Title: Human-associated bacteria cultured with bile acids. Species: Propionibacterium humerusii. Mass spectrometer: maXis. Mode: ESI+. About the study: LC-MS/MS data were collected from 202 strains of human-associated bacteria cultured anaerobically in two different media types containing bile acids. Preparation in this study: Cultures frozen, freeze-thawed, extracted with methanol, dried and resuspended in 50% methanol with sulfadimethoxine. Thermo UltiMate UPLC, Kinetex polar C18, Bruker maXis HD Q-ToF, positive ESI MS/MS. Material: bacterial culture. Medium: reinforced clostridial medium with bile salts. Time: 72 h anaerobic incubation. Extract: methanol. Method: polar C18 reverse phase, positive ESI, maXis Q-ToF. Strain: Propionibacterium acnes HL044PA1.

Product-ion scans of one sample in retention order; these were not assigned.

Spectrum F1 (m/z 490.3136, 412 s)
m_z: 80.947 | relInt: 34 / m_z: 90.977 | relInt: 49 / m_z: 138.980 | relInt: 24 / m_z: 158.967 | relInt: 48 / m_z: 169.100 | relInt: 32 / m_z: 180.949 | relInt: 32 / m_z: 184.888 | relInt: 119 / m_z: 195.084 | relInt: 49 / m_z: 200.975 | relInt: 32 / m_z: 216.922 | relInt: 40 / m_z: 217.973 | relInt: 56 / m_z: 218.918 | relInt: 33 / m_z: 221.037 | relInt: 37 / m_z: 258.074 | relInt: 34 / m_z: 277.141 | relInt: 25 / m_z: 359.165 | relInt: 24 / m_z: 368.311 | relInt: 28 / m_z: 431.299 | relInt: 26 / m_z: 432.233 | relInt: 115 / m_z: 433.240 | relInt: 49 / m_z: 434.253 | relInt: 39 / m_z: 436.254 | relInt: 28 / m_z: 462.325 | relInt: 28 / m_z: 487.306 | relInt: 30 / m_z: 487.359 | relInt: 338 / m_z: 488.297 | relInt: 1000 / m_z: 488.364 | relInt: 217 / m_z: 490.312 | relInt: 893

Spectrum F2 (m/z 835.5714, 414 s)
m_z: 80.086 | relInt: 57 / m_z: 179.106 | relInt: 32 / m_z: 200.951 | relInt: 71 / m_z: 226.952 | relInt: 488 / m_z: 294.942 | relInt: 50 / m_z: 361.194 | relInt: 35 / m_z: 362.926 | relInt: 228 / m_z: 363.288 | relInt: 39 / m_z: 370.879 | relInt: 47 / m_z: 430.911 | relInt: 271 / m_z: 445.231 | relInt: 42 / m_z: 487.883 | relInt: 35 / m_z: 497.255 | relInt: 32 / m_z: 498.878 | relInt: 43 / m_z: 498.910 | relInt: 32 / m_z: 562.035 | relInt: 33 / m_z: 567.153 | relInt: 50 / m_z: 603.027 | relInt: 51 / m_z: 635.399 | relInt: 40 / m_z: 644.412 | relInt: 41 / m_z: 773.463 | relInt: 36 / m_z: 774.458 | relInt: 37 / m_z: 795.033 | relInt: 46 / m_z: 819.217 | relInt: 53 / m_z: 831.534 | relInt: 54 / m_z: 832.553 | relInt: 106 / m_z: 833.013 | relInt: 34 / m_z: 835.574 | relInt: 1000

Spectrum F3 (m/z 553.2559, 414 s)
m_z: 80.950 | relInt: 17 / m_z: 83.060 | relInt: 69 / m_z: 90.976 | relInt: 31 / m_z: 98.072 | relInt: 17 / m_z: 128.956 | relInt: 14 / m_z: 158.966 | relInt: 29 / m_z: 165.046 | relInt: 16 / m_z: 187.142 | relInt: 21 / m_z: 225.039 | relInt: 20 / m_z: 249.179 | relInt: 15 / m_z: 251.127 | relInt: 18 / m_z: 253.147 | relInt: 14 / m_z: 268.305 | relInt: 17 / m_z: 274.173 | relInt: 17 / m_z: 281.077 | relInt: 23 / m_z: 297.152 | relInt: 17 / m_z: 322.187 | relInt: 14 / m_z: 419.184 | relInt: 95 / m_z: 420.189 | relInt: 27 / m_z: 488.327 | relInt: 17 / m_z: 537.234 | relInt: 16 / m_z: 550.433 | relInt: 18 / m_z: 550.477 | relInt: 16 / m_z: 550.523 | relInt: 14 / m_z: 550.628 | relInt: 365 / m_z: 551.290 | relInt: 15 / m_z: 551.632 | relInt: 184 / m_z: 553.255 | relInt: 1000

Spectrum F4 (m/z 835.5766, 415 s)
m_z: 132.984 | relInt: 79 / m_z: 184.080 | relInt: 59 / m_z: 200.952 | relInt: 42 / m_z: 226.951 | relInt: 459 / m_z: 227.881 | relInt: 53 / m_z: 242.947 | relInt: 63 / m_z: 294.939 | relInt: 67 / m_z: 302.987 | relInt: 46 / m_z: 357.144 | relInt: 41 / m_z: 362.920 | relInt: 101 / m_z: 430.916 | relInt: 135 / m_z: 459.191 | relInt: 41 / m_z: 487.139 | relInt: 41 / m_z: 504.230 | relInt: 42 / m_z: 508.273 | relInt: 40 / m_z: 547.330 | relInt: 41 / m_z: 553.264 | relInt: 53 / m_z: 564.175 | relInt: 42 / m_z: 589.859 | relInt: 49 / m_z: 610.806 | relInt: 45 / m_z: 634.905 | relInt: 57 / m_z: 669.297 | relInt: 43 / m_z: 696.884 | relInt: 54 / m_z: 706.333 | relInt: 41 / m_z: 788.006 | relInt: 46 / m_z: 831.554 | relInt: 217 / m_z: 832.547 | relInt: 118 / m_z: 835.572 | relInt: 1000

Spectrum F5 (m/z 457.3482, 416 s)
m_z: 101.069 | relInt: 23 / m_z: 102.967 | relInt: 27 / m_z: 109.105 | relInt: 41 / m_z: 119.087 | relInt: 26 / m_z: 135.000 | relInt: 25 / m_z: 164.922 | relInt: 35 / m_z: 181.083 | relInt: 26 / m_z: 184.888 | relInt: 180 / m_z: 202.907 | relInt: 30 / m_z: 207.100 | relInt: 21 / m_z: 252.873 | relInt: 57 / m_z: 252.974 | relInt: 26 / m_z: 253.142 | relInt: 28 / m_z: 261.137 | relInt: 38 / m_z: 296.203 | relInt: 23 / m_z: 302.868 | relInt: 28 / m_z: 308.905 | relInt: 26 / m_z: 325.218 | relInt: 30 / m_z: 385.111 | relInt: 41 / m_z: 388.093 | relInt: 24 / m_z: 393.354 | relInt: 33 / m_z: 417.216 | relInt: 77 / m_z: 436.234 | relInt: 18 / m_z: 454.095 | relInt: 18 / m_z: 455.264 | relInt: 18 / m_z: 455.730 | relInt: 18 / m_z: 457.348 | relInt: 1000

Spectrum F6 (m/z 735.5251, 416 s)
m_z: 133.100 | relInt: 34 / m_z: 190.939 | relInt: 43 / m_z: 200.952 | relInt: 143 / m_z: 210.096 | relInt: 47 / m_z: 226.952 | relInt: 242 / m_z: 242.081 | relInt: 36 / m_z: 264.936 | relInt: 63 / m_z: 279.155 | relInt: 73 / m_z: 279.180 | relInt: 46 / m_z: 336.928 | relInt: 103 / m_z: 367.352 | relInt: 36 / m_z: 381.079 | relInt: 35 / m_z: 400.901 | relInt: 39 / m_z: 430.046 | relInt: 42 / m_z: 461.192 | relInt: 51 / m_z: 472.288 | relInt: 50 / m_z: 472.829 | relInt: 34 / m_z: 510.236 | relInt: 133 / m_z: 511.249 | relInt: 61 / m_z: 594.343 | relInt: 36 / m_z: 637.177 | relInt: 36 / m_z: 673.500 | relInt: 141 / m_z: 674.501 | relInt: 83 / m_z: 691.517 | relInt: 51 / m_z: 692.502 | relInt: 57 / m_z: 732.432 | relInt: 123 / m_z: 733.493 | relInt: 43 / m_z: 735.522 | relInt: 1000

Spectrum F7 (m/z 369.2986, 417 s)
m_z: 82.944 | relInt: 41 / m_z: 184.887 | relInt: 581 / m_z: 191.143 | relInt: 122 / m_z: 272.048 | relInt: 75 / m_z: 283.271 | relInt: 51 / m_z: 284.295 | relInt: 77 / m_z: 326.352 | relInt: 55 / m_z: 355.260 | relInt: 71 / m_z: 369.300 | relInt: 1000

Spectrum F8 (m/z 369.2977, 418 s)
m_z: 107.083 | relInt: 73 / m_z: 123.084 | relInt: 96 / m_z: 151.070 | relInt: 61 / m_z: 177.095 | relInt: 44 / m_z: 179.064 | relInt: 61 / m_z: 184.888 | relInt: 422 / m_z: 196.066 | relInt: 79 / m_z: 200.953 | relInt: 77 / m_z: 202.895 | relInt: 65 / m_z: 367.170 | relInt: 52 / m_z: 369.298 | relInt: 1000

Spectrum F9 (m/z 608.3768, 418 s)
m_z: 85.101 | relInt: 25 / m_z: 123.043 | relInt: 24 / m_z: 132.968 | relInt: 38 / m_z: 133.091 | relInt: 26 / m_z: 175.038 | relInt: 22 / m_z: 200.913 | relInt: 24 / m_z: 200.952 | relInt: 1000 / m_z: 201.954 | relInt: 46 / m_z: 202.116 | relInt: 23 / m_z: 220.124 | relInt: 22 / m_z: 252.874 | relInt: 35 / m_z: 268.943 | relInt: 69 / m_z: 282.291 | relInt: 27 / m_z: 292.878 | relInt: 23 / m_z: 292.957 | relInt: 23 / m_z: 336.926 | relInt: 322 / m_z: 344.860 | relInt: 22 / m_z: 404.912 | relInt: 54 / m_z: 407.243 | relInt: 101 / m_z: 446.808 | relInt: 23 / m_z: 472.905 | relInt: 44 / m_z: 552.327 | relInt: 26 / m_z: 605.411 | relInt: 49 / m_z: 606.364 | relInt: 22 / m_z: 608.377 | relInt: 702

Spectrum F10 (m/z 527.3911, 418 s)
m_z: 90.976 | relInt: 272 / m_z: 99.007 | relInt: 88 / m_z: 128.955 | relInt: 75 / m_z: 171.115 | relInt: 81 / m_z: 184.888 | relInt: 175 / m_z: 185.882 | relInt: 64 / m_z: 189.078 | relInt: 95 / m_z: 200.952 | relInt: 57 / m_z: 218.094 | relInt: 54 / m_z: 233.166 | relInt: 88 / m_z: 234.971 | relInt: 61 / m_z: 252.876 | relInt: 107 / m_z: 283.272 | relInt: 83 / m_z: 310.926 | relInt: 55 / m_z: 325.209 | relInt: 59 / m_z: 326.204 | relInt: 55 / m_z: 346.784 | relInt: 76 / m_z: 365.187 | relInt: 57 / m_z: 415.362 | relInt: 62 / m_z: 495.253 | relInt: 64 / m_z: 499.303 | relInt: 52 / m_z: 524.825 | relInt: 69 / m_z: 525.218 | relInt: 71 / m_z: 525.263 | relInt: 50 / m_z: 525.360 | relInt: 213 / m_z: 525.535 | relInt: 50 / m_z: 525.823 | relInt: 61 / m_z: 527.391 | relInt: 1000

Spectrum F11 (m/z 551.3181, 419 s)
m_z: 89.057 | relInt: 33 / m_z: 133.066 | relInt: 54 / m_z: 141.072 | relInt: 44 / m_z: 158.963 | relInt: 31 / m_z: 169.089 | relInt: 56 / m_z: 187.894 | relInt: 35 / m_z: 193.076 | relInt: 38 / m_z: 200.953 | relInt: 33 / m_z: 208.889 | relInt: 29 / m_z: 268.267 | relInt: 34 / m_z: 268.948 | relInt: 44 / m_z: 270.891 | relInt: 36 / m_z: 279.158 | relInt: 48 / m_z: 282.978 | relInt: 46 / m_z: 298.340 | relInt: 40 / m_z: 336.923 | relInt: 37 / m_z: 393.195 | relInt: 99 / m_z: 395.254 | relInt: 32 / m_z: 467.278 | relInt: 34 / m_z: 481.273 | relInt: 32 / m_z: 485.254 | relInt: 53 / m_z: 495.252 | relInt: 135 / m_z: 496.261 | relInt: 73 / m_z: 507.301 | relInt: 30 / m_z: 513.310 | relInt: 30 / m_z: 533.287 | relInt: 32 / m_z: 549.346 | relInt: 96 / m_z: 551.319 | relInt: 1000

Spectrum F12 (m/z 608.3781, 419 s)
m_z: 83.060 | relInt: 32 / m_z: 200.953 | relInt: 1000 / m_z: 226.952 | relInt: 116 / m_z: 268.942 | relInt: 21 / m_z: 335.916 | relInt: 21 / m_z: 336.926 | relInt: 232 / m_z: 337.933 | relInt: 31 / m_z: 404.912 | relInt: 25 / m_z: 407.033 | relInt: 22 / m_z: 407.238 | relInt: 84 / m_z: 419.262 | relInt: 26 / m_z: 437.268 | relInt: 22 / m_z: 606.370 | relInt: 34 / m_z: 608.376 | relInt: 429
